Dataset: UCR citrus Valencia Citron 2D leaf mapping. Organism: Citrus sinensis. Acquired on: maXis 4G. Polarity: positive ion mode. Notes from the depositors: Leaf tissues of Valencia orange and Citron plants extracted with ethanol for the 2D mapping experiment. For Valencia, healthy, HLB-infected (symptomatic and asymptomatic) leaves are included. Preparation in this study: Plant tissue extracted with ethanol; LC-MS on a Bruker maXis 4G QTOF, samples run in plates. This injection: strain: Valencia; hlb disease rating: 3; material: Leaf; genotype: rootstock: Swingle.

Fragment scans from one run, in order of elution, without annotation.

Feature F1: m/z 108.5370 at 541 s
m/z 95.5118, 31; 96.5190, 12; 96.9882, 11; 97.0177, 28; 98.5119, 100; 99.5159, 12.

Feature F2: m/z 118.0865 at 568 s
m/z 116.9764, 19; 117.0763, 8; 117.9601, 7; 117.9781, 4; 118.0877, 100.

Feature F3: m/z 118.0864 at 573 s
m/z 77.0027, 5; 118.0866, 100.

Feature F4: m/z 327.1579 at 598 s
m/z 95.0829, 13; 130.9703, 12; 159.0891, 12; 201.0559, 13; 239.0718, 24; 255.0701, 14; 261.8962, 16; 303.2643, 16; 308.1419, 15; 327.1552, 100.

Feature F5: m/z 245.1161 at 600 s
m/z 173.0627, 10; 189.0546, 11; 203.1425, 26; 212.1463, 29; 219.0812, 20; 221.1527, 24; 223.0180, 13; 223.1544, 14; 229.0796, 10; 245.1141, 100.

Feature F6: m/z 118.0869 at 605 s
m/z 76.9328, 5; 118.0850, 100.

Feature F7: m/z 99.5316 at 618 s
m/z 89.0047, 58; 97.0085, 100; 97.0295, 38.

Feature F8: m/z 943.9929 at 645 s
m/z 80.9492, 10; 198.8482, 10; 504.7356, 11; 508.7527, 11; 592.9800, 15; 742.7219, 10; 784.9476, 13; 834.5823, 12; 939.9727, 10; 943.9882, 100.

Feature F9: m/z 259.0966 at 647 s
m/z 189.0516, 7; 193.0270, 4; 201.0569, 6; 205.0499, 6; 217.0528, 4; 227.0782, 5; 229.0489, 15; 243.0627, 6; 252.9496, 7; 259.0970, 100.

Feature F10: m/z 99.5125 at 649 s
m/z 93.9560, 20; 97.0068, 100; 98.0068, 22.

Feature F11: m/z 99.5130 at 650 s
m/z 88.0027, 100; 92.9471, 41; 97.0114, 94; 97.0830, 29; 98.0073, 41.

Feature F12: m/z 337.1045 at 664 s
m/z 217.1680, 11; 288.8632, 9; 289.8525, 12; 292.7597, 9; 296.0804, 12; 310.9375, 10; 311.8818, 17; 311.9198, 15; 313.8709, 8; 337.1071, 100.

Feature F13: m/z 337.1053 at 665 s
m/z 139.9692, 11; 174.1090, 12; 251.8949, 9; 254.8577, 12; 276.0572, 9; 278.8511, 11; 306.0234, 11; 308.9083, 12; 313.8786, 12; 337.1032, 100.

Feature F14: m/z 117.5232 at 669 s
m/z 93.9465, 95; 94.9440, 100.

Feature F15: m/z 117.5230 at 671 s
m/z 74.9397, 81; 115.9628, 100.

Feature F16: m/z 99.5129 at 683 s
m/z 74.9356, 12; 79.0023, 25; 88.0070, 30; 97.0100, 100.

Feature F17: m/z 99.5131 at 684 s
m/z 78.9998, 21; 82.0746, 12; 87.0108, 26; 88.0073, 13; 97.0114, 100.

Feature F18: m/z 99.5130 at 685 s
m/z 88.0053, 16; 89.0038, 16; 97.0094, 100; 98.0072, 14.

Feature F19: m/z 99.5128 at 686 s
m/z 88.0045, 39; 88.0238, 38; 97.0081, 100; 97.0237, 46; 98.0120, 43.

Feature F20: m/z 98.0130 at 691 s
m/z 88.0032, 65; 98.0111, 100.

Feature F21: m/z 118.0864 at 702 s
m/z 76.9333, 9; 94.9431, 6; 100.0290, 5; 115.9635, 4; 118.0877, 100.

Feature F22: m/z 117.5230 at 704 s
m/z 94.9479, 100.

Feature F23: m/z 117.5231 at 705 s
m/z 75.9358, 22; 76.9315, 100; 94.9427, 96; 107.9412, 51.

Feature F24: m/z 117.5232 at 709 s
m/z 85.0079, 78; 91.0604, 100; 92.9472, 40; 112.9504, 48.

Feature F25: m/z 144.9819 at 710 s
m/z 85.0405, 13; 110.0038, 5; 117.0676, 10; 117.9613, 11; 117.9812, 12; 121.9658, 100; 122.9710, 10; 123.9675, 7; 135.9723, 10; 144.9846, 82.

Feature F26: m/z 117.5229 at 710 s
m/z 76.9351, 100; 94.9491, 56; 100.1123, 79; 102.0301, 32.

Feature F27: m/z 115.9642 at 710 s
m/z 92.9482, 22; 115.9633, 100.

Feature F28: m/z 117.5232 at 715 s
m/z 85.0371, 100; 94.9402, 55; 112.9575, 85.

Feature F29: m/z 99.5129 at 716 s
m/z 74.9335, 21; 83.0862, 36; 88.0047, 88; 95.9735, 34; 97.0102, 100.

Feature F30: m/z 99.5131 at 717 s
m/z 88.0056, 100; 92.9493, 17; 94.9417, 21; 97.0120, 94; 97.9573, 16; 98.0082, 43.

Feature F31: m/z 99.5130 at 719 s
m/z 88.0044, 100; 97.0107, 99; 99.5110, 82.

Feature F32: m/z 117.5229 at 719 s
m/z 76.9351, 100; 85.0389, 41; 116.0217, 59.

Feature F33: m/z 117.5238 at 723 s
m/z 76.9289, 48; 85.0397, 78; 94.9446, 100.

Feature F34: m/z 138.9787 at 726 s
m/z 96.9354, 10; 97.0730, 21; 98.0732, 25; 99.0799, 22; 116.9720, 100; 117.9731, 24; 118.0291, 32; 119.9551, 18; 123.0755, 17; 138.9805, 15.

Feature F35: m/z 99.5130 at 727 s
m/z 88.0023, 32; 94.9392, 28; 96.0115, 13; 97.0114, 100.

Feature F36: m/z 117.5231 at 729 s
m/z 75.0581, 100; 94.9438, 73.

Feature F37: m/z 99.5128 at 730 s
m/z 83.0472, 23; 88.0038, 77; 89.0047, 31; 96.8744, 23; 97.0088, 100; 98.0030, 34.

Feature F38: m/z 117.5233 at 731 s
m/z 76.9320, 77; 94.9446, 91; 104.9403, 100; 112.9664, 91.

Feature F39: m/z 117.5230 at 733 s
m/z 76.9346, 100.

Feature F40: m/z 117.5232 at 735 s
m/z 92.9237, 100; 94.9435, 70.

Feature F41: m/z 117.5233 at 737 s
m/z 74.9397, 52; 76.9346, 100; 115.9361, 48.

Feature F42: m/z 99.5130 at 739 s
m/z 82.0660, 16; 83.9362, 14; 87.9564, 15; 88.0049, 66; 97.0102, 100.

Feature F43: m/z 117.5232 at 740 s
m/z 76.9315, 100; 85.0403, 85; 115.9652, 85.

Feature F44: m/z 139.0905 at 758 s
m/z 78.9305, 25; 80.9495, 21; 97.0753, 25; 116.9710, 100; 121.9565, 19; 122.0666, 25; 123.0532, 24.

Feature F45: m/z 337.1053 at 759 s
m/z 152.9141, 12; 179.1797, 13; 221.8759, 10; 232.9454, 10; 252.9061, 16; 265.1060, 12; 270.9057, 10; 300.9910, 10; 335.2607, 10; 337.1092, 100.

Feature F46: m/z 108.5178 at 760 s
m/z 88.0047, 100; 93.0420, 96.

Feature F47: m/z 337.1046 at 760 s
m/z 81.0721, 10; 244.8928, 9; 277.1420, 9; 277.1807, 17; 291.0690, 10; 307.8671, 10; 308.9093, 12; 313.8734, 11; 334.9706, 11; 337.1054, 100.

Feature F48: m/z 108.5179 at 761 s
m/z 86.4241, 43; 97.0096, 24; 99.5147, 84; 108.5177, 100.

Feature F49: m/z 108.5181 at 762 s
m/z 97.0114, 85; 99.5364, 32; 100.5093, 39; 108.5181, 100.

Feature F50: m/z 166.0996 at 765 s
m/z 83.0596, 11; 83.0684, 14; 107.0616, 12; 110.0605, 10; 124.0873, 57; 125.0853, 20; 140.1274, 10; 147.0924, 11; 150.1109, 14; 166.0963, 100.

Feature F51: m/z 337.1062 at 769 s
m/z 97.1038, 12; 176.9988, 15; 208.9076, 10; 241.1285, 9; 250.1894, 12; 300.9773, 12; 302.0807, 12; 320.2928, 12; 327.9173, 16; 337.1061, 100.

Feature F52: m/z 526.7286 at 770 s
m/z 175.0597, 12; 184.8861, 13; 190.9027, 100; 193.0072, 9; 208.9148, 12; 324.8781, 11; 326.0831, 9; 437.2222, 10; 487.5252, 10; 524.6284, 10.

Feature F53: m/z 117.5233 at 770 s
m/z 76.9325, 41; 94.9441, 100; 115.9651, 75.

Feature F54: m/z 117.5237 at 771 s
m/z 74.9334, 79; 76.9322, 100; 92.9463, 58; 111.0196, 89.

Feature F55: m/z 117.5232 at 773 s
m/z 76.0413, 100; 76.9325, 100; 79.9403, 25; 85.0460, 44; 93.9545, 50; 94.9433, 92.

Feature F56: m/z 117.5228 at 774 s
m/z 76.9331, 100; 94.9426, 81; 102.9430, 77; 104.9340, 81.

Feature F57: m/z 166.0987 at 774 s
m/z 83.0584, 21; 112.0758, 10; 117.9623, 12; 120.9615, 13; 124.0882, 28; 125.0750, 14; 148.0667, 13; 148.0894, 13; 149.0708, 12; 166.1010, 100.

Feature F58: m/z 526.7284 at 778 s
m/z 184.8916, 12; 188.9061, 10; 190.9000, 100; 208.9141, 15; 252.8718, 14; 269.0695, 12; 290.0593, 9; 341.8304, 11; 422.7722, 12; 524.2920, 14.

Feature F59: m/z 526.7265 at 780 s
m/z 80.9488, 14; 184.8884, 16; 190.9013, 100; 193.0799, 10; 208.8960, 14; 214.0213, 17; 217.0783, 9; 284.8229, 9; 365.0992, 12; 483.3299, 11.

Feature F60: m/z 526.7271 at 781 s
m/z 82.9449, 12; 188.9113, 15; 190.9037, 100; 208.9142, 15; 240.2744, 13; 288.0565, 13; 295.0982, 15; 296.9252, 13; 366.0532, 13; 410.7569, 20.

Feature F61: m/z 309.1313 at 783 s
m/z 80.9490, 7; 83.0874, 8; 90.9754, 9; 142.0646, 7; 201.9535, 9; 203.0215, 12; 225.1012, 8; 239.0992, 11; 267.1649, 7; 309.1270, 100.

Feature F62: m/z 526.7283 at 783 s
m/z 80.9500, 13; 158.9627, 11; 187.9273, 13; 190.9037, 100; 191.9082, 14; 208.9105, 17; 294.9340, 13; 352.7876, 12; 358.8463, 12; 400.7910, 16.

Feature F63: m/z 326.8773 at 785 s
m/z 158.9626, 26; 227.0723, 22; 233.8990, 24; 239.0628, 26; 251.9078, 47; 261.8919, 100; 262.8930, 43; 263.8926, 30; 279.9036, 67; 285.1163, 22.

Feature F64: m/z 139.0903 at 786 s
m/z 116.9491, 22; 120.0803, 12; 123.0677, 17; 139.0902, 100.

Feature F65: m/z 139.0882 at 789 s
m/z 99.0940, 26; 105.0407, 29; 110.0719, 36; 116.9724, 100; 118.9841, 32; 123.0893, 16.

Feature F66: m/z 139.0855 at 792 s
m/z 96.0428, 62; 98.0735, 42; 115.9661, 42; 116.9721, 100; 118.9438, 30; 119.9754, 40.

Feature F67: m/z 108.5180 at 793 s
m/z 86.4988, 59; 98.0171, 89; 108.5146, 100.

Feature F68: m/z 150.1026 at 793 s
m/z 124.0920, 6; 133.9285, 9; 134.0680, 9; 141.0099, 7; 150.1049, 100.

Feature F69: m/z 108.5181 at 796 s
m/z 92.0490, 97; 106.0180, 100.

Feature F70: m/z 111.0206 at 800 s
m/z 78.9989, 8; 88.0055, 62; 97.0101, 100; 98.0063, 25; 100.0118, 10; 100.9916, 5; 101.0134, 15; 106.0154, 84; 109.0210, 21; 111.0230, 14.

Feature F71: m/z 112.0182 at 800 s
m/z 88.0043, 15; 89.0030, 15; 97.0105, 87; 98.0077, 32; 100.0157, 10; 106.0155, 100; 107.0131, 24; 109.0187, 18; 110.0153, 11; 112.0184, 15.

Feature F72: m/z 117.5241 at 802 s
m/z 89.0383, 91; 93.9587, 85; 103.9523, 54; 104.9444, 50; 115.9651, 100.

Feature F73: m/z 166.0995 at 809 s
m/z 84.0438, 18; 124.0872, 58; 125.0789, 27; 125.1052, 11; 136.1101, 14; 137.1050, 16; 138.9762, 13; 148.0783, 9; 149.0750, 31; 166.1021, 100.

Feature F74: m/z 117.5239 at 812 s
m/z 76.9356, 100; 115.9656, 83.

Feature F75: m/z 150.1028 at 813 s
m/z 80.9452, 8; 111.0179, 7; 111.0723, 7; 118.9656, 8; 123.0899, 14; 124.0905, 27; 132.1006, 7; 133.9307, 11; 136.0978, 8; 150.1004, 100.

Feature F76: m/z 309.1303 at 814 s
m/z 80.9483, 14; 90.9788, 6; 125.1299, 6; 140.9028, 16; 213.0129, 9; 228.0889, 7; 265.8472, 5; 268.0971, 6; 291.1158, 6; 309.1307, 100.

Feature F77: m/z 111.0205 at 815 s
m/z 78.9998, 9; 88.0040, 46; 89.0011, 6; 97.0092, 100; 98.0072, 5; 101.0119, 7; 106.0149, 64; 107.0136, 15; 109.0203, 15; 111.0207, 20.

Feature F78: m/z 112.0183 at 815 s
m/z 84.9960, 6; 88.0058, 21; 89.0044, 16; 97.0101, 100; 98.0068, 53; 99.0076, 6; 106.0161, 45; 107.0135, 30; 109.0175, 10; 110.0189, 12.

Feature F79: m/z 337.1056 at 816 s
m/z 158.9555, 7; 167.0116, 9; 167.9234, 7; 239.1268, 7; 252.8530, 8; 266.9827, 13; 291.9566, 7; 298.3027, 8; 302.8009, 9; 337.1038, 100.

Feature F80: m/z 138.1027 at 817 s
m/z 80.9483, 4; 84.0524, 6; 96.0802, 5; 110.0848, 7; 116.9738, 6; 119.9363, 6; 120.0538, 6; 120.0796, 5; 121.0730, 4; 138.1042, 100.

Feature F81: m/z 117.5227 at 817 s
m/z 76.9305, 61; 100.0402, 100.

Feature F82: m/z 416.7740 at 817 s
m/z 80.9484, 100; 82.9445, 14; 107.9654, 18; 133.9834, 8; 190.9047, 19; 210.0204, 9; 228.0045, 7; 248.8603, 12; 318.9511, 8; 414.9749, 13.

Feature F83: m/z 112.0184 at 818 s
m/z 88.0044, 51; 89.0030, 10; 97.0101, 83; 98.0079, 33; 101.0106, 10; 106.0153, 100; 107.0132, 33; 109.0173, 28; 110.0200, 27; 112.0157, 8.

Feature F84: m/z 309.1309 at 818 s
m/z 80.9448, 8; 106.9517, 9; 109.0997, 8; 111.1162, 12; 162.0598, 10; 184.8918, 8; 226.9364, 12; 282.1763, 10; 307.1864, 9; 309.1316, 100.

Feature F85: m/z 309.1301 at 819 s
m/z 82.9462, 10; 90.9757, 34; 140.0723, 11; 140.9035, 9; 173.0285, 10; 262.9144, 10; 297.6857, 12; 303.6758, 16; 307.2362, 11; 309.1295, 100.

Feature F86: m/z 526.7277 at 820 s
m/z 184.8884, 15; 190.8718, 10; 190.9017, 100; 191.9131, 18; 192.9103, 11; 202.9028, 11; 208.9135, 33; 233.9093, 10; 344.8235, 17; 358.8174, 10.

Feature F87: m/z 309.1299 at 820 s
m/z 90.9790, 10; 107.9687, 13; 122.0951, 12; 140.9008, 8; 173.1066, 8; 240.9584, 9; 249.1192, 8; 269.3067, 8; 307.1422, 7; 309.1313, 100.

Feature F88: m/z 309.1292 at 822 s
m/z 80.9476, 10; 90.9792, 21; 98.9201, 8; 119.9274, 10; 140.8879, 7; 182.9734, 9; 184.8885, 8; 261.1301, 8; 268.2868, 9; 309.1323, 100.

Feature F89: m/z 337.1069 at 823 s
m/z 118.9717, 14; 132.8228, 17; 135.1139, 15; 167.9271, 10; 174.1269, 10; 190.9030, 12; 272.8564, 19; 321.3180, 16; 335.2573, 11; 337.1042, 100.

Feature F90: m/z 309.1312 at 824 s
m/z 140.9032, 16; 141.0840, 12; 158.9657, 10; 166.0653, 9; 175.0370, 9; 209.1051, 9; 237.9621, 9; 306.9329, 11; 307.1970, 11; 309.1331, 100.

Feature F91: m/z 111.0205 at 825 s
m/z 88.0049, 62; 89.0028, 10; 97.0100, 100; 98.0051, 23; 100.0130, 9; 101.0130, 15; 106.0150, 78; 107.0148, 13; 109.0183, 28; 111.0214, 8.

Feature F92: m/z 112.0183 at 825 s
m/z 88.0043, 62; 89.0023, 22; 97.0105, 100; 98.0081, 54; 100.0114, 11; 101.0121, 19; 106.0146, 82; 107.0098, 10; 109.0226, 16; 110.0170, 18.

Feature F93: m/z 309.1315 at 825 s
m/z 80.9461, 12; 90.9780, 12; 121.1010, 10; 140.9046, 9; 174.9025, 8; 240.9047, 8; 245.9989, 9; 307.1499, 11; 307.2001, 8; 309.1320, 100.

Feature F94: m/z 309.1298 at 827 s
m/z 80.9475, 10; 107.9596, 9; 142.0319, 8; 158.9611, 10; 179.0871, 8; 184.8880, 10; 208.0980, 9; 256.8039, 9; 307.1464, 9; 309.1324, 100.

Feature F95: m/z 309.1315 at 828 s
m/z 80.9481, 21; 82.9473, 45; 98.9218, 11; 108.0564, 10; 116.9750, 9; 158.9631, 11; 240.9661, 10; 241.9755, 11; 266.0446, 9; 309.1303, 100.

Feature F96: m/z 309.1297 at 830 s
m/z 82.9459, 7; 90.9775, 15; 251.0677, 7; 262.8681, 6; 268.3045, 6; 281.1117, 6; 290.1240, 6; 307.1847, 7; 307.2125, 6; 309.1281, 100.

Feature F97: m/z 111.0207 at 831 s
m/z 87.0068, 13; 88.0046, 33; 89.0015, 20; 97.0098, 100; 98.0071, 80; 100.0140, 39; 106.0150, 43; 107.0111, 49; 109.0205, 23; 111.0214, 19.

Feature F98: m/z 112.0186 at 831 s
m/z 84.0822, 11; 88.0054, 40; 97.0106, 97; 98.0083, 100; 100.0171, 19; 101.0118, 10; 106.0154, 81; 107.0130, 46; 108.8880, 9; 109.0183, 20.

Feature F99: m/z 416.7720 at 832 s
m/z 80.9484, 100; 82.9408, 18; 90.9769, 34; 93.0579, 20; 208.9101, 11; 262.8561, 12; 348.9035, 11; 392.0604, 14; 402.4217, 40; 415.2626, 19.

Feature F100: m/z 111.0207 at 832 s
m/z 88.0054, 37; 97.0112, 100; 98.0079, 58; 100.0108, 42; 101.0095, 18; 106.0007, 13; 106.0154, 69; 107.0143, 29; 109.0192, 55; 111.0196, 46.
